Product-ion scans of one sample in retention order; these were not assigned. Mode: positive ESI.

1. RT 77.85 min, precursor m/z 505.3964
(487.717,100) (488.538,33) (307.195,20) (282.980,15) (199.170,15) (469.370,14) (323.110,13) (343.210,12) (193.207,11) (411.254,11) (416.349,10) (446.472,10) (470.288,9) (284.213,9) (252.136,9) (350.292,8) (497.286,8) (281.161,8) (162.088,8) (496.392,8) (490.135,8) (422.260,7)

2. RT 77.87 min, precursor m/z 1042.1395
(1026.170,100) (1024.897,32) (1008.186,20) (1007.153,10) (982.868,8) (945.153,6)

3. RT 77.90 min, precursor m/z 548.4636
(490.331,100) (440.173,14) (197.861,14) (465.455,13) (351.052,12) (519.951,11) (278.700,9)

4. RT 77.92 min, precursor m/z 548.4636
(490.373,100) (531.537,57) (530.497,49) (436.409,17) (348.395,14) (489.427,14) (284.153,12) (485.379,11) (519.806,10) (491.390,10) (324.369,9) (475.549,8) (477.264,8) (295.094,8) (313.383,8) (306.218,8) (280.830,7) (503.687,7) (266.203,7) (385.417,7) (503.069,7) (476.573,6)

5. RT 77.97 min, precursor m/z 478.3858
(460.337,100) (461.291,68) (420.174,15) (293.350,14) (442.774,14) (446.174,13) (168.032,10) (362.417,9) (419.200,9) (462.207,7) (421.056,7) (348.319,7) (124.993,6) (402.434,6) (203.920,6) (392.381,6) (339.404,5) (391.689,5) (388.281,5) (381.425,5) (417.378,5) (368.290,5)

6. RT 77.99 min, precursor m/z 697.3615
(323.313,100) (680.281,92) (580.780,26) (678.636,15) (340.072,13) (209.153,5)

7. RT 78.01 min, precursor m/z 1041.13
(1024.329,100) (1023.370,72) (1006.369,24) (943.200,14) (999.123,8) (1011.290,8) (957.238,7) (1039.598,7) (646.915,6) (1005.485,6) (984.048,5) (772.159,4) (757.620,4) (1008.604,4) (789.693,4) (437.371,4) (981.652,4)

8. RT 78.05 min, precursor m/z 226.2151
(208.251,100) (180.151,74) (166.212,41) (209.250,33) (138.178,27) (169.195,24) (152.104,19) (141.174,14) (198.197,14) (193.201,13) (142.077,10) (140.121,8) (192.182,8) (167.175,8) (186.099,6)

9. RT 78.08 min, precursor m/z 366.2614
(309.013,100) (340.054,59) (349.339,48) (321.354,11) (311.224,9) (276.206,6) (328.364,5) (330.284,5) (150.985,4)

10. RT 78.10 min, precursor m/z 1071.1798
(1053.938,100) (1052.616,7) (1054.616,5)

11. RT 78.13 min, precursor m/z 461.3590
(289.186,100) (303.237,89) (141.134,84) (155.147,56) (99.122,48) (307.290,34) (321.232,29) (443.427,9) (148.993,9) (83.111,8) (167.051,5)

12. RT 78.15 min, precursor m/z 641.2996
(624.374,100) (267.217,68) (340.089,39) (623.512,31) (524.605,10)

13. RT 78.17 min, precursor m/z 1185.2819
(1167.459,100) (1168.485,86) (1150.486,53) (1109.369,20) (778.706,14) (871.165,12) (866.051,12) (1149.432,12) (1140.438,10) (1059.432,10) (1138.111,10) (596.180,10) (1080.224,10) (763.696,9) (1018.375,9) (1126.326,9) (948.010,8) (1045.178,8) (1129.612,8) (1101.437,8) (401.400,8) (1161.550,7)

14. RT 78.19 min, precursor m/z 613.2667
(596.347,100) (239.213,53) (595.712,45) (340.048,36) (357.191,8) (356.338,6) (496.794,5)

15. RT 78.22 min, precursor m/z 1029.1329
(1012.214,100) (1011.178,29) (1010.065,9) (999.280,5)

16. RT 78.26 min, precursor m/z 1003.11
(985.281,100) (986.326,83) (943.055,18) (986.948,14) (488.731,13) (681.732,12) (957.479,12) (676.749,10) (968.096,10) (591.858,9) (299.716,9) (491.788,9) (971.171,9) (730.770,9) (846.187,8) (466.518,8) (790.633,7) (284.096,7) (793.212,7) (950.542,7) (945.299,6) (941.646,6)

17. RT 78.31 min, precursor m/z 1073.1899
(1056.210,100) (1055.007,32) (295.217,5)

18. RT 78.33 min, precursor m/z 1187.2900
(1169.257,100) (1170.260,19) (1151.624,14) (1152.457,10) (1132.145,8) (1164.286,7) (1065.269,5) (1185.161,5) (892.971,4) (848.671,4) (778.768,4) (895.365,4)

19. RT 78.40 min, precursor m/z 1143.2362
(1127.319,100) (1126.298,13) (1109.293,5)

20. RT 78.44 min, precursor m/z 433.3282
(289.085,100) (275.114,96) (141.104,80) (127.096,62) (149.119,26) (293.226,26) (307.266,23) (415.431,12) (320.987,9) (416.362,7) (322.869,5) (345.183,5)

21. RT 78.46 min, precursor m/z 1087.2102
(1070.117,100) (1069.100,94) (1032.154,20) (1052.368,19) (1030.732,17) (245.264,11) (849.080,11) (227.234,10) (764.035,10) (852.981,10) (1050.483,9) (776.721,9) (722.886,9) (1031.535,9) (958.411,8) (1055.176,8) (999.058,8) (864.173,8) (883.131,8) (300.274,8) (1045.772,8) (426.977,7)

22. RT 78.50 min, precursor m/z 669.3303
(652.232,100) (295.228,57) (552.622,20) (339.928,18) (651.026,15) (277.217,7)

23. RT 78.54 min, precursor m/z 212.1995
(72.052,100) (195.147,65) (194.170,53) (58.074,39) (152.179,37) (126.163,24) (183.144,22) (108.106,14) (137.094,12) (170.088,12) (95.100,8) (171.060,8) (85.097,8) (176.117,6) (136.174,5)

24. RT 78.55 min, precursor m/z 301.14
(301.139,100) (240.231,2) (245.077,1) (282.314,1)

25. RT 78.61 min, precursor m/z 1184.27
(1167.531,100) (1149.433,54) (1166.381,42) (889.959,16) (602.616,13) (1070.588,11) (594.683,11) (1110.310,11) (1182.140,9) (447.686,9) (1156.550,9) (1124.331,8) (1062.389,8) (950.488,8) (1154.462,8) (545.738,7) (1128.171,7) (452.741,7) (943.059,7) (866.945,7) (335.351,7) (381.349,6)

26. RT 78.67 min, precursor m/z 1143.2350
(1126.305,100) (1125.283,20) (1083.305,5) (1126.968,5) (1093.268,4)

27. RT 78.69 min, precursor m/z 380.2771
(362.361,100) (363.301,48) (281.345,26) (317.178,22) (321.316,20) (305.220,16) (304.335,16) (261.190,15) (319.323,14) (169.132,14) (212.245,12) (352.670,12) (280.171,10) (338.356,10) (334.269,9) (359.200,9) (153.940,8) (303.370,8) (365.250,7) (278.153,7) (295.255,7) (366.432,5)

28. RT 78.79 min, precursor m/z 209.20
(149.005,100) (191.000,76) (167.001,53) (182.140,10) (139.141,9)

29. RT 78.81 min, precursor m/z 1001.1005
(984.216,100) (983.253,71) (636.754,8) (964.989,7) (971.509,6) (520.839,6) (969.176,5) (495.586,5) (888.052,5) (796.896,4) (973.418,4) (590.876,4) (662.778,4) (335.760,4)

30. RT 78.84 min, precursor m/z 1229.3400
(1211.610,100) (1193.634,15) (1210.895,12) (1212.457,10) (1174.501,10) (1194.554,9) (1172.575,5) (1227.620,5) (1086.730,4) (1074.278,4) (1180.517,4)

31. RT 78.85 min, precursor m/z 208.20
(191.147,100) (148.999,46) (167.032,34) (152.197,30) (166.144,27) (58.905,15) (150.194,13) (69.100,10) (168.074,8)

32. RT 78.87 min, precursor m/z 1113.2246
(1096.370,100) (1095.346,44) (1078.463,7) (1077.302,6) (1094.516,6) (1055.342,5) (370.328,5) (999.226,5) (1025.434,4)

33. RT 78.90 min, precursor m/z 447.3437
(289.127,100) (141.130,85) (307.186,34) (85.114,28) (99.089,19) (148.974,6)

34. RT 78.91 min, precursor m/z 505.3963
(487.510,100) (447.488,83) (488.321,36) (283.076,32) (489.031,30) (227.202,29) (269.277,28) (392.334,25) (284.109,25) (223.225,25) (497.533,20) (372.363,16) (135.151,16) (109.132,16) (170.001,15) (275.092,15) (462.075,15) (429.476,14) (478.495,14) (422.869,13) (361.841,13) (270.164,13)

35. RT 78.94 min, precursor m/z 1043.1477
(1026.158,100) (1025.200,63) (1008.085,20) (997.067,10) (423.353,7) (718.840,7) (950.281,6) (618.894,6) (636.700,6) (790.928,6) (713.316,5) (775.938,5) (1013.129,5) (998.929,5) (329.317,5) (967.118,4) (983.351,4) (1015.192,4) (973.567,4) (711.758,4)

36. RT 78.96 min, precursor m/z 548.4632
(490.309,100) (531.496,50) (530.565,39) (540.976,15) (532.731,11) (461.209,11) (270.294,11) (475.359,11) (286.117,10) (488.571,9) (513.248,8) (436.532,8) (257.162,7) (447.138,7) (474.244,7) (493.402,6) (331.121,6) (253.238,6) (410.741,5) (512.280,5) (394.423,5) (221.106,5)

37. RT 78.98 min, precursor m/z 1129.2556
(1129.240,100) (1112.259,83) (1111.281,74) (820.132,14) (715.860,14) (1076.392,13) (1094.303,13) (1052.441,12) (429.183,12) (818.939,11) (788.006,11) (978.153,10) (784.102,10) (639.812,10) (1085.514,10) (1065.027,9) (891.243,9) (1047.201,9) (1082.621,8) (827.128,8) (976.973,8) (806.793,8)

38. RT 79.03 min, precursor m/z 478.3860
(460.409,100) (461.411,62) (420.406,24) (419.364,13) (168.121,13) (462.405,10) (341.327,10) (421.313,9) (443.502,9) (336.313,8) (179.205,8) (237.186,7) (305.144,6) (366.237,6) (311.341,6) (279.238,6) (338.403,5) (446.197,5) (418.160,5) (326.375,5) (449.524,5) (169.050,5)

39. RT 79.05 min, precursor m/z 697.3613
(680.271,100) (323.372,98) (580.650,40) (679.054,14) (340.045,14) (552.662,11) (311.338,6) (639.235,6) (566.812,4)

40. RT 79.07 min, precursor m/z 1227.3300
(1209.533,100) (1210.508,61) (1192.323,44) (1174.441,36) (1151.695,24) (647.729,19) (1225.160,17) (1200.646,16) (1115.499,13) (425.329,11) (769.804,11) (737.122,11) (998.044,9) (1053.304,9) (1004.201,9) (759.677,9) (979.864,8) (648.950,8) (1185.274,7) (1155.518,7) (650.606,7) (886.704,7)

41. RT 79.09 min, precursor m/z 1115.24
(1098.309,100) (1097.126,41) (1047.031,6) (1106.320,6) (942.289,5) (1085.741,5) (1056.104,4)

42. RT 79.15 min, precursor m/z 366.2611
(309.136,100) (340.102,44) (322.354,35) (349.340,33) (306.666,32) (268.276,15) (191.231,12) (307.291,10) (213.119,10) (280.203,7) (312.189,6) (114.083,5) (265.268,5) (170.174,5) (308.245,5) (179.021,4) (325.152,4)

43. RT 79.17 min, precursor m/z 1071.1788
(1054.268,100) (1053.455,50) (735.353,7) (1025.386,6) (1042.426,6) (1052.153,5)

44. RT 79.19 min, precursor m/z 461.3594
(303.108,100) (289.069,96) (141.145,91) (155.121,77) (99.090,43) (307.157,38) (321.207,29) (443.480,10) (149.069,8)

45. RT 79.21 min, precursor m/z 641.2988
(624.354,100) (267.306,51) (340.084,18) (623.724,15) (622.882,10) (524.669,10)

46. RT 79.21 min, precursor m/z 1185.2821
(201.126,100) (173.095,35) (166.037,14) (207.848,13) (596.955,13) (518.730,13) (1099.637,12) (317.972,12) (656.603,12) (465.460,12) (533.129,12) (212.752,11) (1132.081,11) (444.058,11) (111.095,11) (245.721,11) (851.251,11) (186.973,11) (350.080,11) (485.023,10) (940.182,10) (361.278,10)

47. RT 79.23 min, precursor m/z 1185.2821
(1169.348,100)

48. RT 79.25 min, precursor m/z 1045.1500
(1028.413,100) (1027.178,74) (1008.253,38) (1006.290,15) (268.317,13) (1036.066,13) (999.296,12) (929.965,11) (1018.989,11) (1016.221,10) (793.028,10) (1010.357,8) (717.632,8) (785.643,8) (984.498,8) (757.536,7) (663.620,7) (946.647,6) (841.961,6) (777.164,6) (405.328,6) (574.743,6)

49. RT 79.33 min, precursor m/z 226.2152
(208.188,100) (180.212,57) (166.149,54) (209.204,34) (164.089,24) (184.984,19) (140.178,12) (194.214,12) (184.098,9) (58.058,9) (198.198,8) (126.090,8) (154.095,7) (186.126,6) (101.044,5) (210.224,5)

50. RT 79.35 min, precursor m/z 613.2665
(596.359,100) (239.216,25) (339.998,22) (595.537,22)

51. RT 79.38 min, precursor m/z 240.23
(194.244,100) (182.101,90) (180.194,89) (181.000,88) (222.235,64) (223.216,55) (207.214,38) (208.264,34) (224.193,18) (167.858,13) (195.108,11) (205.188,10) (196.158,9) (206.111,9) (158.164,7) (136.045,5)

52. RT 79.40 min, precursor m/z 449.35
(291.185,100) (141.131,91) (290.268,79) (309.286,40) (308.180,34) (289.201,30) (431.499,27) (143.146,16) (150.140,9) (307.375,9) (432.445,5) (391.386,5) (151.125,5) (293.130,5) (323.761,5) (149.150,4)

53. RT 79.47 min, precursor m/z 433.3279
(275.123,100) (289.183,99) (85.091,43) (293.266,28) (307.244,25) (149.082,22) (99.115,16) (321.088,14) (415.357,10) (322.942,7)

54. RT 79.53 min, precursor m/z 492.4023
(474.329,100) (447.318,98) (475.309,86) (434.357,81) (392.930,23) (362.098,18) (175.163,17) (231.072,16) (451.003,16) (224.158,14) (265.203,13) (305.044,10) (463.843,9) (330.252,8) (427.244,8) (416.506,8) (437.834,7) (324.185,7) (193.026,7) (405.414,6) (244.119,6) (462.892,6)

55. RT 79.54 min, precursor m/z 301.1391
(301.139,100) (240.232,3) (282.314,1) (245.079,1) (226.087,1)

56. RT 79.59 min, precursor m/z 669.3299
(652.337,100) (295.284,89) (552.718,36) (340.068,23) (651.144,11)

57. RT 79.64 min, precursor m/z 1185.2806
(1168.364,100) (1167.537,11) (1132.385,5) (1150.596,5)

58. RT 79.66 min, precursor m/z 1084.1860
(1068.204,100) (1067.271,72) (1050.318,12) (874.237,8) (1053.293,6) (1076.427,6) (698.963,6) (1051.130,5) (619.629,5) (772.627,5) (927.030,4) (972.079,4) (678.997,4)

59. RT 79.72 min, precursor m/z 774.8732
(774.875,100) (774.576,1) (775.162,1) (775.228,1) (774.510,1) (775.096,1) (774.636,1) (775.293,1) (774.446,1) (775.358,1) (774.381,1)

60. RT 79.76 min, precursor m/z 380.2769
(362.390,100) (363.276,58) (296.296,19) (170.175,13) (293.352,13) (327.251,10) (282.277,9) (348.370,6) (210.189,5) (268.286,5) (226.203,5) (357.022,4) (251.268,4) (165.189,4)

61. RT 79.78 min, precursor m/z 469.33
(329.254,100) (452.417,62) (451.447,31) (409.327,29) (383.183,28) (412.754,24) (411.301,24)

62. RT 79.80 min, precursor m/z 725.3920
(608.759,100) (351.335,61) (708.556,49) (340.069,18) (707.716,16) (706.596,10) (594.732,7) (580.683,6) (364.320,6) (365.384,4)

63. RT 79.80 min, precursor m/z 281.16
(150.026,100) (151.027,94) (149.023,79) (281.158,28) (178.077,17)

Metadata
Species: Homo sapiens
Mass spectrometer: LTQ Orbitrap Velos
Study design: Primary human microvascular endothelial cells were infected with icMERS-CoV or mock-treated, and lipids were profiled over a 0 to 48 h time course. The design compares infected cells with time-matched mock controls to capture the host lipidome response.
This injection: method: lipidomics, positive mode, HSS T3 column, LTQ Orbitrap Velos; material: primary human microvascular endothelial cells; extract: MPLEx chloroform phase (lipids); time: 48 h; treatment: icMERS-CoV infection
Title: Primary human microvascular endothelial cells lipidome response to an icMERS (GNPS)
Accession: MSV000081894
